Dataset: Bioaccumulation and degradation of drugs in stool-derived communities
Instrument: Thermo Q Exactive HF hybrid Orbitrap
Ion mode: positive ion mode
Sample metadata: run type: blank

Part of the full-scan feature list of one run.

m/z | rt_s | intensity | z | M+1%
103.0545 | 119 | 6.8e4 | - | -
219.1573 | 119 | 6.0e4 | - | -
117.0661 | 119 | 5.6e4 | - | -
241.0019 | 119 | 4.8e4 | - | -
151.0866 | 119 | 4.6e4 | - | -
379.9183 | 119 | 4.3e4 | - | -
149.1172 | 119 | 4.1e4 | - | -
111.9846 | 119 | 3.9e4 | - | -
130.0976 | 120 | 1.4e5 | - | -
214.0348 | 120 | 1.0e5 | - | -
177.9797 | 120 | 5.5e4 | - | -
137.9878 | 120 | 5.3e4 | - | -
167.0816 | 120 | 4.9e4 | - | -
197.0009 | 120 | 4.6e4 | - | -
96.9615 | 120 | 4.4e4 | - | -
464.7570 | 120 | 4.0e4 | - | -
208.1081 | 120 | 3.6e4 | - | -
238.1646 | 120 | 3.6e4 | - | -
214.0800 | 120 | 1.8e5 | - | -
73.0765 | 120 | 1.5e5 | - | -
182.9947 | 120 | 9.8e4 | - | -
197.1673 | 120 | 6.4e4 | - | -
112.0872 | 120 | 5.9e4 | - | -
153.0659 | 120 | 5.3e4 | - | -
128.0819 | 120 | 4.7e4 | - | -
245.1862 | 120 | 4.5e4 | - | -
109.5218 | 120 | 4.5e4 | - | -
174.1127 | 120 | 4.4e4 | - | -
125.0962 | 120 | 4.0e4 | - | -
293.1958 | 121 | 3.2e4 | - | -
134.1176 | 121 | 1.2e5 | - | -
183.0299 | 121 | 7.2e4 | - | -
354.9321 | 121 | 5.8e4 | - | -
213.2139 | 121 | 4.4e4 | - | -
218.2115 | 121 | 4.1e4 | - | -
159.1574 | 122 | 4.4e4 | - | -
77.0394 | 122 | 1.6e5 | - | -
171.1380 | 122 | 5.7e4 | - | -
203.1390 | 122 | 4.2e4 | - | -
214.1009 | 122 | 2.4e5 | - | -
214.0309 | 122 | 1.6e5 | - | -
142.9621 | 122 | 1.3e5 | - | -
196.1802 | 122 | 1.2e5 | - | -
194.0812 | 122 | 5.7e4 | - | -
126.0663 | 122 | 4.6e4 | - | -
146.0601 | 122 | 4.5e4 | - | -
100.0396 | 122 | 3.8e4 | - | -
101.0713 | 123 | 7.6e5 | - | -
214.0741 | 123 | 1.0e5 | - | -
200.0118 | 123 | 7.8e4 | - | -
196.1557 | 123 | 5.8e4 | - | -
179.1431 | 123 | 4.3e4 | - | -
207.1592 | 123 | 4.1e4 | - | -
209.1538 | 123 | 4.1e4 | - | -
140.0819 | 123 | 3.8e4 | - | -
194.1176 | 123 | 3.6e4 | - | -
249.1850 | 123 | 3.5e4 | - | -
178.9750 | 123 | 3.4e4 | - | -
339.3452 | 123 | 3.3e4 | - | -
316.8914 | 123 | 8.5e4 | - | -
110.5220 | 123 | 8.2e4 | - | -
116.0821 | 123 | 8.1e4 | - | -
294.1731 | 123 | 6.3e4 | - | -
722.5101 | 123 | 5.6e4 | - | -
223.0965 | 123 | 4.7e4 | - | -
230.2478 | 123 | 4.5e4 | - | -
214.0801 | 124 | 2.4e5 | - | -
196.1657 | 124 | 2.2e5 | - | -
168.0656 | 124 | 2.1e5 | - | -
77.0395 | 124 | 1.5e5 | - | -
103.0617 | 124 | 7.7e4 | - | -
212.1184 | 124 | 5.1e4 | - | -
327.0782 | 124 | 5.0e4 | - | -
152.0819 | 124 | 4.6e4 | - | -
89.0794 | 124 | 4.2e4 | - | -
566.5703 | 124 | 4.1e4 | - | -
240.2073 | 124 | 4.0e4 | - | -
161.1173 | 124 | 6.3e4 | - | -
163.1244 | 124 | 5.6e4 | - | -
170.1288 | 125 | 8.8e4 | - | -
179.0353 | 125 | 6.3e4 | - | -
139.9985 | 125 | 5.9e4 | - | -
169.0972 | 125 | 5.9e4 | - | -
167.0816 | 125 | 4.8e4 | - | -
304.9162 | 125 | 4.6e4 | - | -
404.8163 | 125 | 4.3e4 | - | -
296.2068 | 125 | 4.0e4 | - | -
141.1023 | 125 | 3.8e4 | - | -
252.2071 | 125 | 3.8e4 | - | -
157.1336 | 125 | 3.7e4 | - | -
255.2259 | 125 | 5.4e4 | - | -
242.9826 | 125 | 4.2e4 | - | -
140.1070 | 125 | 4.1e4 | - | -
142.0976 | 126 | 6.6e4 | - | -
165.1371 | 126 | 5.9e4 | - | -
293.1960 | 126 | 4.8e4 | - | -
188.1283 | 126 | 4.8e4 | - | -
212.1646 | 126 | 4.2e4 | - | -
133.0610 | 126 | 4.1e4 | - | -
217.0976 | 126 | 2.9e4 | - | -
60.0562 | 126 | 2.7e5 | - | -
159.1492 | 126 | 4.3e4 | - | -
155.1179 | 126 | 4.1e4 | - | -
464.7571 | 126 | 3.5e4 | - | -
177.0547 | 126 | 3.4e4 | - | -
235.1189 | 127 | 3.3e5 | - | -
214.1017 | 127 | 2.1e5 | - | -
196.1800 | 127 | 9.9e4 | - | -
326.2538 | 127 | 5.4e4 | - | -
196.2216 | 127 | 5.2e4 | - | -
196.1845 | 127 | 4.9e4 | - | -
168.9195 | 127 | 4.9e4 | - | -
252.1810 | 127 | 4.5e4 | - | -
198.2363 | 127 | 3.9e4 | - | -
379.9181 | 127 | 5.2e4 | - | -
182.9402 | 127 | 4.9e4 | - | -
173.9598 | 127 | 4.5e4 | - | -
371.1963 | 127 | 3.7e4 | - | -
345.8477 | 128 | 8.8e4 | - | -
133.9271 | 128 | 6.9e4 | - | -
337.1425 | 128 | 6.8e4 | - | -
332.8930 | 128 | 6.6e4 | - | -
172.0969 | 128 | 4.8e4 | - | -
196.1530 | 128 | 4.1e4 | - | -
69.0453 | 128 | 4.0e4 | - | -
158.9853 | 128 | 3.4e4 | - | -
212.1183 | 128 | 3.3e4 | - | -
169.0861 | 128 | 3.2e4 | - | -
198.2006 | 128 | 2.9e4 | - | -
60.0580 | 128 | 6.6e5 | - | -
235.1692 | 128 | 7.5e4 | - | -
182.9754 | 128 | 6.9e4 | - | -
176.1394 | 128 | 6.5e4 | - | -
201.9759 | 128 | 3.5e4 | - | -
137.0709 | 129 | 5.4e4 | - | -
151.1117 | 129 | 4.4e4 | - | -
178.1226 | 129 | 4.0e4 | - | -
96.9722 | 129 | 3.8e4 | - | -
178.0356 | 129 | 3.5e4 | - | -
117.1137 | 129 | 6.6e4 | - | -
221.1384 | 129 | 6.3e4 | - | -
158.9722 | 129 | 5.0e4 | - | -
111.0443 | 129 | 3.7e4 | - | -
179.1278 | 129 | 3.6e4 | - | -
146.1176 | 129 | 3.1e4 | - | -
156.1019 | 129 | 4.7e4 | - | -
214.1484 | 130 | 1.2e5 | - | -
295.8707 | 130 | 7.0e4 | - | -
138.0662 | 130 | 7.0e4 | - | -
351.0996 | 130 | 5.1e4 | - | -
184.1081 | 130 | 3.1e4 | - | -
330.8243 | 130 | 3.1e4 | - | -
76.0762 | 130 | 7.7e4 | - | -
213.1599 | 130 | 6.5e4 | - | -
199.9172 | 130 | 6.4e4 | - | -
386.8740 | 130 | 6.1e4 | - | -
370.8582 | 130 | 6.0e4 | - | -
188.1071 | 130 | 4.3e4 | - | -
202.1437 | 130 | 4.2e4 | - | -
317.8898 | 130 | 3.9e4 | - | -
77.0395 | 131 | 1.6e5 | - | -
191.1278 | 131 | 5.3e4 | - | -
335.1254 | 131 | 4.9e4 | - | -
432.2383 | 131 | 3.3e4 | - | -
75.0558 | 131 | 5.8e4 | - | -
145.1224 | 131 | 5.0e4 | - | -
223.0967 | 131 | 3.5e4 | - | -
322.8833 | 131 | 6.3e4 | - | -
199.1078 | 131 | 6.2e4 | - | -
133.0795 | 131 | 5.5e4 | - | -
163.1245 | 131 | 5.4e4 | - | -
173.9565 | 131 | 3.9e4 | - | -
166.0911 | 131 | 3.8e4 | - | -
301.1413 | 131 | 2.5e4 | - | -
196.1591 | 132 | 1.2e5 | - | -
170.9611 | 132 | 8.2e4 | - | -
197.1673 | 132 | 5.0e4 | - | -
233.0786 | 132 | 5.0e4 | - | -
142.9965 | 132 | 4.5e4 | - | -
312.8537 | 132 | 4.3e4 | - | -
181.1224 | 132 | 3.5e4 | - | -
308.8579 | 132 | 2.9e5 | - | -
310.8549 | 132 | 1.9e5 | - | -
298.8291 | 132 | 1.1e5 | - | -
215.9797 | 132 | 9.1e4 | - | -
190.9669 | 132 | 6.7e4 | - | -
153.0908 | 132 | 6.2e4 | - | -
151.1117 | 132 | 4.3e4 | - | -
149.9404 | 132 | 4.2e4 | - | -
392.2878 | 132 | 3.3e4 | - | -
209.1024 | 132 | 2.9e4 | - | -
129.0409 | 133 | 1.9e5 | - | -
358.7851 | 133 | 8.8e4 | - | -
339.8589 | 133 | 6.4e4 | - | -
196.2217 | 133 | 5.9e4 | - | -
341.8530 | 133 | 4.8e4 | - | -
420.3327 | 133 | 4.6e4 | - | -
205.8625 | 133 | 4.1e4 | - | -
351.8325 | 133 | 1.6e5 | - | -
196.1800 | 133 | 1.2e5 | - | -
314.8005 | 133 | 8.4e4 | - | -
163.1408 | 133 | 6.0e4 | - | -
140.1071 | 133 | 3.8e4 | - | -
156.1020 | 133 | 3.5e4 | - | -
237.0089 | 133 | 3.3e4 | - | -
198.2369 | 133 | 3.2e4 | - | -
96.9221 | 133 | 3.1e4 | - | -
180.1019 | 133 | 5.2e5 | - | -
184.9330 | 133 | 2.8e5 | - | -
353.8295 | 133 | 1.9e5 | - | -
360.8293 | 133 | 1.2e5 | - | -
312.8028 | 133 | 1.0e5 | - | -
355.8269 | 133 | 1.0e5 | - | -
365.8062 | 133 | 9.8e4 | - | -
310.8060 | 133 | 8.8e4 | - | -
191.8855 | 133 | 7.9e4 | - | -
270.9333 | 133 | 7.4e4 | - | -
362.8267 | 133 | 7.3e4 | - | -
80.9483 | 133 | 5.8e4 | - | -
440.6735 | 133 | 5.7e4 | - | -
251.1278 | 133 | 5.6e4 | - | -
357.8249 | 133 | 5.6e4 | - | -
132.1081 | 133 | 5.4e4 | - | -
263.0245 | 133 | 5.1e4 | - | -
326.7772 | 133 | 5.1e4 | - | -
438.6760 | 133 | 4.9e4 | - | -
274.1074 | 133 | 4.8e4 | - | -
360.7828 | 133 | 4.5e4 | - | -
253.1797 | 133 | 4.3e4 | - | -
231.9036 | 133 | 3.9e4 | - | -
370.7616 | 133 | 3.8e4 | - | -
363.8091 | 133 | 3.6e4 | - | -
206.8208 | 133 | 3.5e4 | - | -
132.0657 | 133 | 3.4e4 | - | -
143.1068 | 133 | 3.1e4 | - | -
186.9301 | 134 | 2.0e5 | - | -
229.9068 | 134 | 1.3e5 | - | -
324.7794 | 134 | 6.9e4 | - | -
196.1203 | 134 | 6.0e4 | - | -
379.7805 | 134 | 5.5e4 | - | -
377.7831 | 134 | 5.5e4 | - | -
230.9151 | 134 | 5.5e4 | - | -
327.0782 | 134 | 5.1e4 | - | -
152.1282 | 134 | 4.8e4 | - | -
240.1233 | 134 | 4.8e4 | - | -
206.0668 | 134 | 4.7e4 | - | -
450.6525 | 134 | 4.6e4 | - | -
367.8031 | 134 | 4.6e4 | - | -
293.1958 | 134 | 4.1e4 | - | -
244.1909 | 134 | 4.0e4 | - | -
131.0817 | 134 | 3.9e4 | - | -
104.0532 | 134 | 3.9e4 | - | -
198.1490 | 134 | 3.1e4 | - | -
304.2483 | 134 | 2.9e4 | - | -
126.0551 | 134 | 3.5e5 | - | -
214.1018 | 134 | 2.0e5 | - | -
150.1125 | 134 | 1.9e5 | - | -
77.0395 | 134 | 1.6e5 | - | -
189.8884 | 134 | 1.3e5 | - | -
139.0729 | 134 | 1.2e5 | - | -
194.0812 | 134 | 7.0e4 | - | -
206.1177 | 134 | 5.7e4 | - | -
385.3506 | 134 | 5.6e4 | - | -
163.1244 | 134 | 5.4e4 | - | -
208.1275 | 134 | 5.2e4 | - | -
177.1486 | 134 | 4.7e4 | - | -
163.0948 | 134 | 4.5e4 | - | -
183.1016 | 134 | 4.3e4 | - | -
167.1067 | 134 | 4.2e4 | - | -
256.1759 | 134 | 4.0e4 | - | -
207.1592 | 134 | 4.0e4 | - | -
315.1495 | 134 | 3.9e4 | - | -
230.1753 | 134 | 3.8e4 | - | -
270.2791 | 134 | 3.7e4 | - | -
112.0396 | 134 | 3.6e4 | - | -
199.1049 | 135 | 5.8e5 | - | -
214.1054 | 135 | 9.3e4 | - | -
300.8266 | 135 | 7.8e4 | - | -
188.1282 | 135 | 4.6e4 | - | -
124.0759 | 135 | 4.2e4 | - | -
198.1342 | 135 | 4.0e4 | - | -
169.0861 | 135 | 3.9e4 | - | -
131.1180 | 135 | 3.6e4 | - | -
165.0910 | 135 | 3.2e4 | - | -
174.9533 | 135 | 4.1e5 | - | -
318.8866 | 135 | 3.6e5 | - | -
251.8888 | 135 | 7.1e4 | - | -
127.0730 | 135 | 6.4e4 | - | -
171.9594 | 135 | 6.1e4 | - | -
249.1346 | 135 | 5.8e4 | - | -
335.8188 | 135 | 5.7e4 | - | -
149.1173 | 135 | 5.0e4 | - | -
193.9593 | 135 | 4.1e4 | - | -
176.9530 | 135 | 4.0e4 | - | -
167.0816 | 135 | 4.0e4 | - | -
100.0396 | 135 | 3.9e4 | - | -
433.3312 | 135 | 3.3e4 | - | -
254.1612 | 136 | 5.1e5 | 1 | 13
214.1447 | 136 | 1.1e5 | - | -
191.9622 | 136 | 1.0e5 | - | -
196.2190 | 136 | 6.2e4 | - | -
316.8914 | 136 | 6.1e4 | - | -
566.5701 | 136 | 5.4e4 | - | -
122.0602 | 136 | 4.8e4 | - | -
140.0820 | 136 | 4.7e4 | - | -
145.1084 | 136 | 4.6e4 | - | -
196.1870 | 136 | 3.7e4 | - | -
305.8994 | 136 | 1.6e5 | - | -
199.9754 | 136 | 1.2e5 | - | -
345.8475 | 136 | 1.0e5 | - | -
100.0872 | 136 | 7.4e4 | - | -
277.8603 | 136 | 7.4e4 | - | -
314.8498 | 136 | 6.4e4 | - | -
235.1189 | 136 | 6.2e4 | - | -
156.1133 | 136 | 4.9e4 | - | -
141.0659 | 136 | 4.9e4 | - | -
89.1077 | 136 | 1.1e5 | - | -
335.1254 | 136 | 4.9e4 | - | -
160.9644 | 136 | 4.1e4 | - | -
385.2451 | 136 | 4.1e4 | - | -
440.9760 | 137 | 1.0e5 | - | -
163.1247 | 137 | 5.6e4 | - | -
173.1285 | 137 | 4.9e4 | - | -
406.3293 | 137 | 4.3e4 | - | -
178.0355 | 137 | 4.1e4 | - | -
159.1574 | 137 | 3.4e4 | - | -
60.0643 | 137 | 6.1e5 | - | -
300.0246 | 137 | 5.2e5 | - | -
332.0355 | 137 | 2.4e5 | - | -
451.0045 | 137 | 2.4e5 | - | -
305.0743 | 137 | 2.0e5 | - | -
150.0852 | 137 | 1.4e5 | - | -
362.0250 | 137 | 1.4e5 | - | -
302.0217 | 137 | 1.4e5 | - | -
214.0303 | 137 | 1.3e5 | - | -
205.0973 | 137 | 1.2e5 | - | -
309.0470 | 137 | 1.1e5 | - | -
164.1232 | 137 | 1.1e5 | - | -
211.1262 | 137 | 9.9e4 | - | -
121.0843 | 137 | 9.8e4 | - | -
163.1171 | 137 | 9.2e4 | - | -
136.1059 | 137 | 8.2e4 | - | -
208.1160 | 137 | 8.0e4 | - | -
188.0706 | 137 | 7.7e4 | - | -
122.0904 | 137 | 6.3e4 | - | -
137.1123 | 137 | 6.1e4 | - | -
299.0183 | 137 | 5.5e4 | - | -
477.9661 | 137 | 4.7e4 | - | -
98.5944 | 137 | 4.2e4 | - | -
185.9889 | 137 | 3.3e4 | - | -
135.0966 | 138 | 2.2e5 | - | -
322.0065 | 138 | 1.5e5 | - | -
134.0602 | 138 | 4.5e4 | - | -
160.0969 | 138 | 4.2e4 | - | -
137.0001 | 138 | 4.0e4 | - | -
111.0443 | 138 | 3.7e4 | - | -
216.1594 | 138 | 3.6e4 | - | -
245.1860 | 138 | 3.0e4 | - | -
169.1054 | 138 | 2.8e5 | - | -
129.1388 | 138 | 2.4e5 | - | -
213.1176 | 138 | 2.3e5 | - | -
213.2074 | 138 | 1.2e5 | - | -
112.1123 | 138 | 1.1e5 | - | -
147.1623 | 138 | 5.3e4 | - | -
155.1067 | 138 | 5.3e4 | - | -
199.1078 | 138 | 4.7e4 | - | -
171.1016 | 138 | 3.8e4 | - | -
73.0846 | 139 | 8.2e4 | - | -
199.9174 | 139 | 6.7e4 | - | -
88.0509 | 139 | 4.0e4 | - | -
142.9482 | 139 | 3.6e4 | - | -
73.0765 | 139 | 3.0e4 | - | -
107.0706 | 139 | 7.7e5 | - | -
91.0546 | 139 | 2.0e5 | - | -
196.1802 | 139 | 9.7e4 | - | -
132.1079 | 139 | 6.4e4 | - | -
196.0969 | 139 | 5.0e4 | - | -
233.0786 | 139 | 4.8e4 | - | -
79.9901 | 139 | 3.9e4 | - | -
240.1313 | 139 | 3.6e4 | - | -
251.1276 | 139 | 3.6e4 | - | -
87.0557 | 139 | 3.5e4 | - | -
188.9783 | 139 | 3.4e4 | - | -
236.0732 | 139 | 3.3e4 | - | -
304.9162 | 139 | 3.2e4 | - | -
335.8188 | 139 | 3.2e4 | - | -
356.2797 | 139 | 2.9e4 | - | -
214.0704 | 139 | 7.4e4 | - | -
302.9159 | 139 | 5.9e4 | - | -
329.9183 | 139 | 5.7e4 | - | -
147.6362 | 139 | 5.0e4 | - | -
351.0993 | 139 | 4.7e4 | - | -
295.8707 | 139 | 4.1e4 | - | -
392.2879 | 139 | 3.1e4 | - | -
336.3109 | 139 | 3.0e4 | - | -
137.1073 | 139 | 2.9e4 | - | -
74.0605 | 140 | 3.1e5 | - | -
226.1550 | 140 | 1.1e5 | - | -
196.1187 | 140 | 7.4e4 | - | -
326.9202 | 140 | 6.6e4 | - | -
